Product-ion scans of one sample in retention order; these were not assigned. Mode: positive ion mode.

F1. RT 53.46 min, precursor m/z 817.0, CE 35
strong (>30%): 438.0 440.0
medium (5-30%): 438.0 439.0 441.0 442.0 458.0 532.0 534.0 619.1

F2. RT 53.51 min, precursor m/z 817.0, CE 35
strong (>30%): 438.0 440.0
medium (5-30%): 438.0 440.0 441.0 442.0 458.0 532.0 534.0 619.1

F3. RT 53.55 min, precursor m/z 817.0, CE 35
strong (>30%): 438.0 440.0
medium (5-30%): 438.0 439.0 441.0 442.0 458.0 532.0 534.0 619.1

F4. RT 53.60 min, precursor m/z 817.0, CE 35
strong (>30%): 438.0 440.0
medium (5-30%): 438.0 439.0 441.0 442.0 458.0 532.0 534.0 619.1

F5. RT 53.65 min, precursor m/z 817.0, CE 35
strong (>30%): 438.0 440.0
medium (5-30%): 439.0 440.0 441.0 442.0 458.0 532.0 534.0 619.1

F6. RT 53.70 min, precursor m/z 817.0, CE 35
strong (>30%): 438.0 440.0
medium (5-30%): 438.0 439.0 441.0 442.0 458.0 532.0 534.0 619.1

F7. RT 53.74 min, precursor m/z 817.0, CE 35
strong (>30%): 438.0 440.0
medium (5-30%): 438.0 441.0 442.0 456.0 458.0 532.0 534.0 619.1

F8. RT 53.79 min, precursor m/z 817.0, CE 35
strong (>30%): 438.0 440.0
medium (5-30%): 220.0 439.0 441.0 442.0 458.0 532.0 534.0 619.1

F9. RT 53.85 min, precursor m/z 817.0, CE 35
strong (>30%): 438.0 440.0
medium (5-30%): 438.0 439.0 441.0 442.0 458.0 532.0 534.0 619.1

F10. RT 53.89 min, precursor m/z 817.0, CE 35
strong (>30%): 438.0 440.0 442.0
medium (5-30%): 220.0 439.0 441.0 458.0 532.0 534.0 619.1

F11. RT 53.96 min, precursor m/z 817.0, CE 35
strong (>30%): 438.0 440.0 442.0
medium (5-30%): 220.0 439.0 441.0 458.0 532.0 534.0 619.1

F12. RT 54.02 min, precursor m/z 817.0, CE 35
strong (>30%): 438.0 440.0 442.0
medium (5-30%): 438.0 439.0 440.0 441.0 458.0 534.0 619.1

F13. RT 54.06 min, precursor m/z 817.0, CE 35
strong (>30%): 438.0 440.0 442.0
medium (5-30%): 220.0 439.0 441.0 458.0 532.0 534.0 619.1

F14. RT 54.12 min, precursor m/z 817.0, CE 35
strong (>30%): 438.0 440.0
medium (5-30%): 438.0 439.0 441.0 442.0 458.0 532.0 534.0 619.1

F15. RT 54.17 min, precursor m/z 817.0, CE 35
strong (>30%): 438.0 440.0 442.0
medium (5-30%): 220.0 439.0 441.0 458.0 532.0 534.0 619.1

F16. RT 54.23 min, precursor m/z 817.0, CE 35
strong (>30%): 438.0 440.0 442.0
medium (5-30%): 220.0 439.0 441.0 458.0 532.0 534.0 619.1

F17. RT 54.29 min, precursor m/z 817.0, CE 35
strong (>30%): 438.0 440.0
medium (5-30%): 220.0 438.0 441.0 442.0 458.0 532.0 534.0 619.1

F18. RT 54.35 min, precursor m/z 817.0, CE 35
strong (>30%): 438.0 440.0
medium (5-30%): 439.0 440.0 441.0 442.0 458.0 532.0 534.0 619.1

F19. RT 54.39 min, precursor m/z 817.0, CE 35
strong (>30%): 438.0 440.0 442.0
medium (5-30%): 220.0 439.0 441.0 458.0 532.0 534.0 619.1

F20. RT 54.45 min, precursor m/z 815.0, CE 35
strong (>30%): 438.0 440.0
medium (5-30%): 438.0 439.0 456.0 458.0 532.0 534.0 617.1 619.1

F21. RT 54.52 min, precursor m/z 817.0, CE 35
strong (>30%): 438.0 440.0
medium (5-30%): 438.0 439.0 441.0 442.0 458.0 532.0 534.0 619.1

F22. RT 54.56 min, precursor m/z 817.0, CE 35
strong (>30%): 438.0 440.0
medium (5-30%): 220.0 438.0 441.0 442.0 458.0 532.0 534.0 619.1

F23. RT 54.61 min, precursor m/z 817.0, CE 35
strong (>30%): 438.0 440.0
medium (5-30%): 220.0 439.0 441.0 442.0 458.0 532.0 534.0 619.1

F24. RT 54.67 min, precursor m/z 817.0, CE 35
strong (>30%): 438.0 440.0
medium (5-30%): 438.0 439.0 441.0 442.0 458.0 532.0 534.0 619.1

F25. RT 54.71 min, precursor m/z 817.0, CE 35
strong (>30%): 438.0 440.0 442.0
medium (5-30%): 438.0 439.0 441.0 458.0 532.0 534.0 619.1

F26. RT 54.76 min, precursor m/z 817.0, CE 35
strong (>30%): 438.0 440.0
medium (5-30%): 439.0 440.0 441.0 442.0 458.0 532.0 534.0 619.1

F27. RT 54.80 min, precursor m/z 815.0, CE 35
strong (>30%): 438.0 440.0
medium (5-30%): 438.0 439.0 441.0 456.0 458.0 532.0 534.0 619.1

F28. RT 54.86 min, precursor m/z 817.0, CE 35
strong (>30%): 438.0 440.0 442.0
medium (5-30%): 220.0 439.0 441.0 458.0 532.0 534.0 619.1

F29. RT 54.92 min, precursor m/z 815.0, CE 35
strong (>30%): 438.0 440.0
medium (5-30%): 219.0 438.0 439.0 456.0 458.0 532.0 534.0 617.1

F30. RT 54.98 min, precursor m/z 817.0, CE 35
strong (>30%): 438.0 440.0 442.0
medium (5-30%): 220.0 439.0 441.0 458.0 532.0 534.0 619.1

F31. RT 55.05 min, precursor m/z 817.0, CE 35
strong (>30%): 438.0 440.0
medium (5-30%): 438.0 441.0 442.0 456.0 458.0 532.0 534.0 619.1

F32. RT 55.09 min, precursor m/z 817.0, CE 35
strong (>30%): 438.0 440.0
medium (5-30%): 438.0 439.0 441.0 442.0 458.0 532.0 534.0 619.1

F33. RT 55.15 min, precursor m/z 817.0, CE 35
strong (>30%): 438.0 440.0
medium (5-30%): 438.0 440.0 441.0 442.0 458.0 532.0 534.0 619.1

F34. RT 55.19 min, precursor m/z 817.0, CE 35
strong (>30%): 438.0 440.0 442.0
medium (5-30%): 220.0 439.0 441.0 458.0 532.0 534.0 619.1

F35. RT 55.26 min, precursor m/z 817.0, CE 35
strong (>30%): 438.0 440.0 442.0
medium (5-30%): 439.0 441.0 458.0 532.0 534.0 536.0 619.1

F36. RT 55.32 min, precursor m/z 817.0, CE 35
strong (>30%): 438.0 440.0
medium (5-30%): 438.0 439.0 441.0 442.0 458.0 532.0 534.0 619.1

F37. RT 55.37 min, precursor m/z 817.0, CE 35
strong (>30%): 438.0 440.0
medium (5-30%): 220.0 438.0 441.0 442.0 458.0 532.0 534.0 619.1

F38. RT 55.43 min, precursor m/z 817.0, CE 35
strong (>30%): 438.0 440.0 442.0
medium (5-30%): 439.0 441.0 458.0 532.0 534.0 536.0 619.1

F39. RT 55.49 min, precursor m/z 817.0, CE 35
strong (>30%): 438.0 440.0
medium (5-30%): 438.0 439.0 441.0 442.0 458.0 532.0 534.0 619.1

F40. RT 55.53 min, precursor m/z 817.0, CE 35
strong (>30%): 438.0 440.0 442.0
medium (5-30%): 439.0 440.0 441.0 458.0 532.0 534.0 619.1

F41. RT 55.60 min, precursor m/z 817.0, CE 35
strong (>30%): 438.0 440.0
medium (5-30%): 438.0 439.0 441.0 442.0 458.0 532.0 534.0 619.1

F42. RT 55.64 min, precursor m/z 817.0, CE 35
strong (>30%): 438.0 440.0
medium (5-30%): 438.0 439.0 441.0 442.0 458.0 532.0 534.0 619.1

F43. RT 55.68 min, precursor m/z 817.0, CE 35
strong (>30%): 438.0 440.0
medium (5-30%): 220.0 438.0 439.0 442.0 458.0 532.0 534.0 619.1

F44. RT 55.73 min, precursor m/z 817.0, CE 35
strong (>30%): 438.0 440.0
medium (5-30%): 438.0 439.0 441.0 442.0 458.0 532.0 534.0 619.1

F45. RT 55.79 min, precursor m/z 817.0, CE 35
strong (>30%): 438.0 440.0 442.0
medium (5-30%): 220.0 439.0 441.0 458.0 532.0 534.0 619.1

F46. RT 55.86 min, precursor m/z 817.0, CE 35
strong (>30%): 438.0 440.0
medium (5-30%): 220.0 439.0 441.0 442.0 458.0 532.0 534.0 619.1

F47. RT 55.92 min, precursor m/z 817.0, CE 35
strong (>30%): 438.0 440.0
medium (5-30%): 438.0 439.0 441.0 442.0 458.0 532.0 534.0 619.1

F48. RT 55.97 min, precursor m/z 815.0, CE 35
strong (>30%): 438.0 440.0
medium (5-30%): 219.0 438.0 439.0 456.0 532.0 534.0 617.1 619.1

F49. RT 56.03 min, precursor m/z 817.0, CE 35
strong (>30%): 438.0 440.0
medium (5-30%): 438.0 439.0 441.0 442.0 458.0 532.0 534.0 619.1

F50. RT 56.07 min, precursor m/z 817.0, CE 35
strong (>30%): 438.0 440.0 442.0
medium (5-30%): 220.0 439.0 441.0 458.0 532.0 534.0 619.1

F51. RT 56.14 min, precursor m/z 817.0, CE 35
strong (>30%): 438.0 440.0
medium (5-30%): 220.0 439.0 441.0 442.0 458.0 532.0 534.0 619.1

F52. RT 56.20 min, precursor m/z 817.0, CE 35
strong (>30%): 438.0 440.0
medium (5-30%): 438.0 439.0 441.0 442.0 458.0 532.0 534.0 619.1

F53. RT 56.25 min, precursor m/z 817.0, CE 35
strong (>30%): 438.0 440.0
medium (5-30%): 438.0 439.0 441.0 442.0 458.0 532.0 534.0 619.1

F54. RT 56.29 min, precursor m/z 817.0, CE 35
strong (>30%): 438.0 440.0
medium (5-30%): 438.0 439.0 441.0 442.0 458.0 532.0 534.0 619.1

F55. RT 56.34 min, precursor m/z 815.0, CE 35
strong (>30%): 438.0 440.0
medium (5-30%): 438.0 439.0 456.0 458.0 532.0 534.0 617.1 619.1

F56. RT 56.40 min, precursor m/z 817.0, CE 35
strong (>30%): 438.0 440.0
medium (5-30%): 438.0 439.0 441.0 442.0 458.0 532.0 534.0 619.1

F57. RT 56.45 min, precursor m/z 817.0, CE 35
strong (>30%): 438.0 440.0
medium (5-30%): 438.0 439.0 441.0 442.0 458.0 532.0 534.0 619.1

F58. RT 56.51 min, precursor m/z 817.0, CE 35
strong (>30%): 438.0 440.0
medium (5-30%): 439.0 440.0 441.0 442.0 458.0 532.0 534.0 619.1

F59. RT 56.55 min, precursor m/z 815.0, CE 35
strong (>30%): 438.0 440.0
medium (5-30%): 438.0 439.0 440.0 441.0 456.0 532.0 534.0 617.1

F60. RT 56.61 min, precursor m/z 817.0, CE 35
strong (>30%): 438.0 440.0 442.0
medium (5-30%): 220.0 439.0 441.0 458.0 532.0 534.0 619.1

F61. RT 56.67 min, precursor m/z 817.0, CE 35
strong (>30%): 438.0 440.0
medium (5-30%): 440.0 441.0 442.0 456.0 458.0 532.0 534.0 619.1

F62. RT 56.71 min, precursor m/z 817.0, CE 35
strong (>30%): 438.0 440.0
medium (5-30%): 438.0 439.0 441.0 442.0 458.0 532.0 534.0 619.1

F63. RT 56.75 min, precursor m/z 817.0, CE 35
strong (>30%): 438.0 440.0 442.0
medium (5-30%): 438.0 439.0 441.0 458.0 532.0 534.0 619.1

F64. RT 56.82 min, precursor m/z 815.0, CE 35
strong (>30%): 438.0 440.0
medium (5-30%): 219.0 438.0 439.0 456.0 458.0 532.0 534.0 617.1

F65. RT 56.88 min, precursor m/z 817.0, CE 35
strong (>30%): 438.0 440.0
medium (5-30%): 438.0 439.0 441.0 442.0 458.0 532.0 534.0 619.1

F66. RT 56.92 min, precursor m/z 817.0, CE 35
strong (>30%): 438.0 440.0
medium (5-30%): 220.0 439.0 441.0 442.0 458.0 532.0 534.0 619.1

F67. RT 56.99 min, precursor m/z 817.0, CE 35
strong (>30%): 438.0 440.0
medium (5-30%): 438.0 441.0 442.0 456.0 458.0 532.0 534.0 619.1

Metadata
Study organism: Lotus japonicus
MS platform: LTQ-FT (Thermo Fisher Scientific)
This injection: tissue: stem; ecotype: B-129; organism: Lotus japonicus
Dataset: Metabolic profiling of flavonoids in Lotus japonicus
